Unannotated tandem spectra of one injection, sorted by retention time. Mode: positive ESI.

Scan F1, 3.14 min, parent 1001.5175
<peaks>
{229.139, 34}
{230.098, 17}
{337.213, 20}
{365.210, 26}
{530.295, 20}
{594.324, 42}
{595.327, 13}
{741.399, 9}
{772.410, 15}
{1001.516, 100}
</peaks>

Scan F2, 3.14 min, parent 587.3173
<peaks>
{70.032, 56}
{86.066, 50}
{120.054, 47}
{129.077, 51}
{183.130, 95}
{211.126, 57}
{212.086, 41}
{217.116, 58}
{229.138, 100}
{342.229, 32}
</peaks>

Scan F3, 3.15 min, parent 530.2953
<peaks>
{70.032, 15}
{120.054, 10}
{127.061, 43}
{155.059, 53}
{156.062, 6}
{183.129, 5}
{229.138, 100}
{230.142, 15}
{284.127, 9}
{302.138, 5}
</peaks>

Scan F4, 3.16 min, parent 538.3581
<peaks>
{70.032, 15}
{86.066, 14}
{120.054, 14}
{169.113, 15}
{183.129, 44}
{197.110, 14}
{211.126, 61}
{215.122, 14}
{229.138, 100}
{230.141, 14}
</peaks>

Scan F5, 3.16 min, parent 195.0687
<peaks>
{69.012, 3}
{83.029, 8}
{109.012, 6}
{110.043, 27}
{123.017, 18}
{138.042, 100}
{139.045, 5}
{154.052, 4}
{177.117, 3}
{195.069, 25}
</peaks>

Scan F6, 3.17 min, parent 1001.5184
<peaks>
{120.054, 12}
{229.138, 24}
{230.098, 14}
{244.114, 14}
{337.213, 29}
{365.210, 45}
{594.322, 41}
{595.314, 31}
{772.406, 22}
{1001.515, 100}
</peaks>

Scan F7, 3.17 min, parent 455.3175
<peaks>
{70.031, 33}
{84.049, 21}
{86.065, 60}
{110.044, 33}
{120.054, 44}
{129.076, 24}
{183.130, 100}
{199.162, 17}
{211.125, 55}
{229.138, 16}
</peaks>

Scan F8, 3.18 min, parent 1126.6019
<peaks>
{183.129, 5}
{244.151, 11}
{337.214, 24}
{365.210, 26}
{372.148, 7}
{519.223, 5}
{608.377, 24}
{609.377, 8}
{673.301, 6}
{1126.601, 100}
</peaks>

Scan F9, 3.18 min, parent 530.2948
<peaks>
{70.032, 16}
{86.066, 13}
{110.043, 12}
{120.055, 22}
{127.061, 39}
{129.077, 12}
{155.059, 56}
{183.129, 12}
{229.139, 100}
{230.142, 17}
</peaks>

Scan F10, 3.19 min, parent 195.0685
<peaks>
{83.028, 8}
{109.012, 3}
{110.044, 20}
{123.017, 14}
{127.013, 3}
{135.067, 3}
{138.042, 100}
{139.044, 4}
{195.069, 25}
</peaks>

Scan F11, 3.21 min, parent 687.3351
<peaks>
{86.065, 13}
{120.055, 14}
{212.086, 16}
{217.065, 14}
{229.139, 100}
{230.142, 16}
{360.184, 24}
{440.244, 15}
{534.215, 14}
{685.368, 58}
</peaks>

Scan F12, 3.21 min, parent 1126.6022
<peaks>
{183.130, 9}
{229.139, 8}
{244.151, 7}
{337.214, 24}
{360.183, 8}
{365.211, 25}
{372.150, 7}
{608.376, 22}
{609.382, 7}
{1126.600, 100}
</peaks>

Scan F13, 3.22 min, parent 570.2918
<peaks>
{70.032, 23}
{120.054, 20}
{169.113, 23}
{197.110, 20}
{217.117, 19}
{263.125, 100}
{264.128, 19}
{360.183, 92}
{361.186, 23}
{473.271, 55}
</peaks>

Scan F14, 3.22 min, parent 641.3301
<peaks>
{70.032, 16}
{120.054, 46}
{183.129, 100}
{184.132, 15}
{211.126, 25}
{217.117, 15}
{245.113, 15}
{286.164, 51}
{330.208, 26}
{538.300, 13}
</peaks>

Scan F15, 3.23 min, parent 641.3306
<peaks>
{70.032, 19}
{120.054, 52}
{183.130, 100}
{184.133, 13}
{211.127, 28}
{217.117, 14}
{245.113, 15}
{286.164, 48}
{330.208, 22}
{425.212, 12}
</peaks>

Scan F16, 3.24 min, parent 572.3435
<peaks>
{70.032, 27}
{120.055, 18}
{169.112, 27}
{197.109, 21}
{217.117, 23}
{263.125, 100}
{360.183, 73}
{376.215, 23}
{473.271, 54}
{474.275, 23}
</peaks>

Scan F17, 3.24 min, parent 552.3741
<peaks>
{70.032, 24}
{86.065, 21}
{120.054, 17}
{183.129, 90}
{211.127, 72}
{229.138, 23}
{326.197, 24}
{342.230, 40}
{439.286, 100}
{440.290, 28}
</peaks>

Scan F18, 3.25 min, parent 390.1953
<peaks>
{84.013, 8}
{86.066, 22}
{120.054, 100}
{121.058, 11}
{132.077, 8}
{166.064, 11}
{186.072, 12}
{197.111, 8}
{204.084, 5}
{231.097, 18}
</peaks>

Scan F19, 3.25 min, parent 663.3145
<peaks>
{86.066, 21}
{120.054, 45}
{129.077, 32}
{183.129, 51}
{211.126, 38}
{217.116, 24}
{229.137, 28}
{326.195, 20}
{360.185, 25}
{663.312, 100}
</peaks>

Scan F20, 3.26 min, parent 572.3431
<peaks>
{70.032, 27}
{120.054, 20}
{169.112, 26}
{197.109, 20}
{217.116, 25}
{263.125, 100}
{264.128, 19}
{360.183, 68}
{376.216, 21}
{473.272, 48}
</peaks>

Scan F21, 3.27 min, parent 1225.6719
<peaks>
{217.117, 6}
{244.150, 6}
{337.214, 13}
{365.210, 19}
{454.299, 4}
{608.377, 26}
{609.345, 5}
{609.379, 8}
{852.500, 5}
{1225.670, 100}
</peaks>

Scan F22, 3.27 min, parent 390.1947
<peaks>
{84.014, 11}
{86.065, 27}
{110.043, 11}
{120.054, 100}
{121.056, 12}
{129.078, 14}
{166.066, 10}
{186.073, 13}
{204.084, 11}
{231.097, 17}
</peaks>

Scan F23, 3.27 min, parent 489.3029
<peaks>
{70.032, 22}
{86.065, 20}
{120.054, 57}
{183.129, 100}
{184.133, 15}
{211.126, 39}
{217.116, 47}
{245.114, 41}
{245.171, 15}
{342.229, 23}
</peaks>

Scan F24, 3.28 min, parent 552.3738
<peaks>
{70.032, 25}
{86.065, 21}
{120.055, 26}
{183.129, 62}
{211.127, 44}
{229.139, 100}
{326.196, 73}
{342.229, 17}
{439.286, 52}
{440.288, 19}
</peaks>

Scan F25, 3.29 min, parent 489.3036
<peaks>
{70.032, 29}
{86.066, 25}
{120.055, 60}
{183.129, 100}
{184.133, 13}
{211.126, 39}
{217.117, 45}
{245.113, 34}
{245.171, 16}
{342.228, 20}
</peaks>

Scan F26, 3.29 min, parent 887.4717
<peaks>
{183.129, 12}
{211.127, 12}
{233.112, 11}
{337.214, 44}
{365.211, 59}
{366.212, 11}
{480.278, 65}
{481.281, 13}
{772.405, 16}
{887.471, 100}
</peaks>

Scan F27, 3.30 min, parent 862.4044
<peaks>
{129.076, 20}
{169.113, 36}
{197.110, 26}
{263.126, 100}
{264.128, 22}
{326.161, 65}
{372.147, 46}
{471.218, 31}
{858.521, 37}
{859.521, 28}
</peaks>

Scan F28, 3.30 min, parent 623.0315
<peaks>
{331.944, 13}
{393.964, 23}
{413.970, 15}
{415.966, 16}
{455.983, 19}
{475.990, 20}
{477.986, 39}
{540.004, 100}
{558.015, 31}
{623.031, 78}
</peaks>

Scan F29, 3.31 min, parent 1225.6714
<peaks>
{217.116, 14}
{229.139, 23}
{244.112, 12}
{326.199, 11}
{337.216, 17}
{344.172, 12}
{365.212, 17}
{552.374, 18}
{608.377, 30}
{1225.666, 100}
</peaks>

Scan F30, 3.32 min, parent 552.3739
<peaks>
{70.032, 11}
{86.065, 7}
{183.129, 40}
{184.132, 5}
{211.126, 48}
{212.130, 7}
{229.138, 100}
{230.142, 15}
{324.218, 10}
{552.374, 7}
</peaks>

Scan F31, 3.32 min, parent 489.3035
<peaks>
{70.031, 26}
{86.066, 30}
{116.043, 17}
{120.054, 74}
{183.130, 100}
{184.132, 16}
{211.126, 45}
{217.117, 47}
{245.113, 41}
{342.231, 21}
</peaks>

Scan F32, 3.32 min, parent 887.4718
<peaks>
{183.129, 13}
{211.128, 13}
{229.138, 15}
{261.109, 12}
{337.214, 44}
{365.210, 64}
{480.278, 67}
{481.281, 15}
{772.407, 16}
{887.471, 100}
</peaks>

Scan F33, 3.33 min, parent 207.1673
<peaks>
{122.058, 73}
{123.064, 13}
{135.067, 18}
{149.083, 16}
{150.092, 16}
{164.108, 12}
{165.117, 100}
{177.118, 16}
{192.143, 12}
{207.168, 32}
</peaks>

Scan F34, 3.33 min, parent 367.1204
<peaks>
{89.008, 3}
{117.007, 9}
{135.019, 22}
{145.004, 17}
{146.008, 3}
{146.037, 7}
{159.069, 4}
{163.017, 100}
{164.021, 10}
{188.052, 18}
</peaks>

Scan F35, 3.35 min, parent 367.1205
<peaks>
{89.008, 2}
{110.043, 3}
{117.007, 8}
{135.020, 21}
{145.004, 18}
{146.037, 8}
{159.069, 4}
{163.017, 100}
{164.021, 9}
{188.051, 15}
</peaks>

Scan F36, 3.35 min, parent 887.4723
<peaks>
{211.127, 21}
{229.138, 60}
{245.112, 21}
{337.214, 42}
{365.209, 53}
{383.221, 60}
{480.279, 68}
{552.373, 21}
{627.349, 32}
{887.471, 100}
</peaks>

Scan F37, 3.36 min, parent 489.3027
<peaks>
{70.031, 29}
{86.065, 51}
{120.054, 100}
{129.077, 25}
{147.020, 26}
{183.129, 52}
{219.133, 47}
{245.115, 26}
{311.152, 40}
{329.164, 67}
</peaks>

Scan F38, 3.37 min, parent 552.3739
<peaks>
{70.032, 14}
{86.066, 9}
{183.129, 45}
{184.133, 6}
{211.126, 49}
{212.130, 8}
{229.138, 100}
{230.142, 15}
{324.218, 8}
{552.373, 6}
</peaks>

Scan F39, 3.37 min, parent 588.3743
<peaks>
{86.065, 20}
{120.054, 28}
{183.129, 72}
{211.126, 66}
{217.116, 74}
{245.113, 100}
{246.117, 18}
{324.218, 18}
{358.204, 44}
{588.374, 18}
</peaks>

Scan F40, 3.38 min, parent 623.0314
<peaks>
{183.129, 28}
{229.139, 96}
{282.169, 27}
{393.964, 24}
{455.982, 19}
{475.989, 20}
{477.985, 38}
{540.003, 100}
{558.015, 34}
{623.031, 75}
</peaks>

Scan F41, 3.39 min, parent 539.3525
<peaks>
{86.066, 100}
{110.043, 21}
{120.054, 52}
{129.077, 26}
{136.050, 21}
{155.059, 29}
{183.129, 19}
{211.126, 20}
{296.148, 28}
{409.237, 18}
</peaks>

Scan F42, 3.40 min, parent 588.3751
<peaks>
{86.066, 27}
{120.054, 33}
{183.130, 70}
{211.127, 64}
{217.117, 74}
{231.154, 18}
{245.114, 100}
{246.117, 21}
{324.218, 18}
{358.204, 45}
</peaks>

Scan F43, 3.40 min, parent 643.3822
<peaks>
{127.061, 26}
{155.059, 56}
{183.130, 100}
{211.126, 71}
{217.116, 14}
{245.171, 17}
{284.127, 22}
{302.138, 13}
{342.230, 83}
{343.232, 19}
</peaks>

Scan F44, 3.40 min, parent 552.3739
<peaks>
{70.032, 12}
{86.065, 11}
{120.054, 6}
{183.129, 43}
{184.132, 7}
{211.127, 51}
{212.129, 9}
{229.139, 100}
{230.141, 16}
{324.217, 8}
</peaks>

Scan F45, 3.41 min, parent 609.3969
<peaks>
{70.031, 13}
{86.066, 9}
{120.054, 11}
{171.091, 10}
{183.130, 30}
{211.127, 14}
{229.138, 100}
{230.142, 18}
{268.153, 35}
{439.287, 8}
</peaks>

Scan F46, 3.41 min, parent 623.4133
<peaks>
{183.130, 13}
{229.138, 43}
{393.963, 25}
{413.970, 15}
{415.966, 13}
{455.982, 21}
{475.989, 25}
{477.985, 42}
{540.004, 100}
{558.015, 35}
</peaks>

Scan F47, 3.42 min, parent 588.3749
<peaks>
{86.066, 30}
{120.055, 36}
{183.129, 77}
{211.127, 72}
{217.117, 75}
{245.114, 100}
{246.117, 20}
{263.125, 24}
{324.218, 20}
{358.204, 42}
</peaks>

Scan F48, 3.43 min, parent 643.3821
<peaks>
{120.054, 15}
{127.061, 24}
{155.059, 54}
{183.129, 100}
{211.127, 63}
{217.117, 15}
{245.170, 16}
{284.127, 22}
{342.230, 69}
{343.232, 16}
</peaks>

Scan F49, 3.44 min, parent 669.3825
<peaks>
{70.032, 23}
{86.066, 100}
{120.054, 31}
{183.130, 34}
{229.138, 77}
{245.170, 26}
{312.108, 67}
{397.202, 96}
{398.204, 29}
{425.197, 88}
</peaks>

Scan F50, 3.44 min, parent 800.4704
<peaks>
{183.129, 40}
{211.128, 37}
{229.139, 100}
{249.084, 42}
{263.127, 27}
{360.183, 76}
{362.176, 76}
{459.232, 28}
{572.317, 34}
{800.469, 34}
</peaks>

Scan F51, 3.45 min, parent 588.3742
<peaks>
{70.032, 27}
{86.065, 36}
{120.054, 37}
{183.129, 96}
{211.127, 90}
{217.116, 58}
{229.138, 21}
{245.114, 70}
{263.125, 100}
{358.203, 24}
</peaks>

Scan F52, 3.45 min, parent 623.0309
<peaks>
{331.944, 14}
{393.964, 24}
{413.971, 15}
{415.966, 14}
{455.982, 21}
{475.989, 25}
{477.985, 39}
{540.004, 100}
{558.014, 34}
{623.032, 78}
</peaks>

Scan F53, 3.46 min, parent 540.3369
<peaks>
{86.065, 100}
{155.059, 10}
{183.056, 7}
{199.162, 17}
{227.158, 7}
{245.171, 28}
{268.152, 14}
{296.149, 27}
{381.242, 11}
{409.236, 8}
</peaks>

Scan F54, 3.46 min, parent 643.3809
<peaks>
{70.032, 47}
{86.066, 48}
{110.044, 41}
{120.055, 75}
{155.059, 56}
{183.130, 100}
{211.126, 83}
{229.138, 44}
{263.125, 38}
{342.229, 44}
</peaks>

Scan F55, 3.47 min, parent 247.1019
<peaks>
{110.044, 23}
{120.052, 32}
{135.067, 25}
{187.068, 35}
{201.080, 32}
{213.085, 32}
{215.065, 59}
{229.081, 100}
{230.088, 51}
{245.112, 44}
</peaks>

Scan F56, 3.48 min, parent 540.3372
<peaks>
{86.065, 100}
{87.069, 6}
{155.059, 10}
{183.057, 7}
{199.162, 17}
{227.158, 7}
{245.171, 26}
{268.152, 13}
{296.149, 21}
{381.242, 9}
</peaks>

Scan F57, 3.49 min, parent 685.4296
<peaks>
{183.129, 77}
{211.127, 100}
{217.117, 41}
{231.154, 30}
{245.113, 61}
{324.218, 39}
{342.172, 27}
{441.302, 55}
{455.260, 27}
{685.430, 21}
</peaks>

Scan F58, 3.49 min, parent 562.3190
<peaks>
{86.066, 11}
{120.055, 11}
{159.070, 19}
{207.095, 14}
{245.097, 10}
{336.143, 42}
{403.224, 11}
{449.232, 81}
{450.235, 24}
{562.319, 100}
</peaks>

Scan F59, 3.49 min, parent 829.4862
<peaks>
{120.055, 33}
{183.129, 71}
{211.126, 97}
{217.115, 45}
{242.099, 38}
{324.218, 46}
{361.178, 43}
{441.303, 100}
{712.405, 32}
{829.486, 41}
</peaks>

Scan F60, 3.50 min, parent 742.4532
<peaks>
{155.059, 51}
{183.129, 84}
{211.127, 100}
{231.155, 32}
{284.127, 26}
{324.218, 38}
{399.196, 27}
{441.302, 74}
{625.371, 25}
{742.453, 26}
</peaks>

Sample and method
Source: Paenibacillus
Mass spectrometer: impact HD
Sample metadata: treatment: coffee extract; time: 48 h; material: bacterial culture extract; medium: Nutrient Broth
Dataset: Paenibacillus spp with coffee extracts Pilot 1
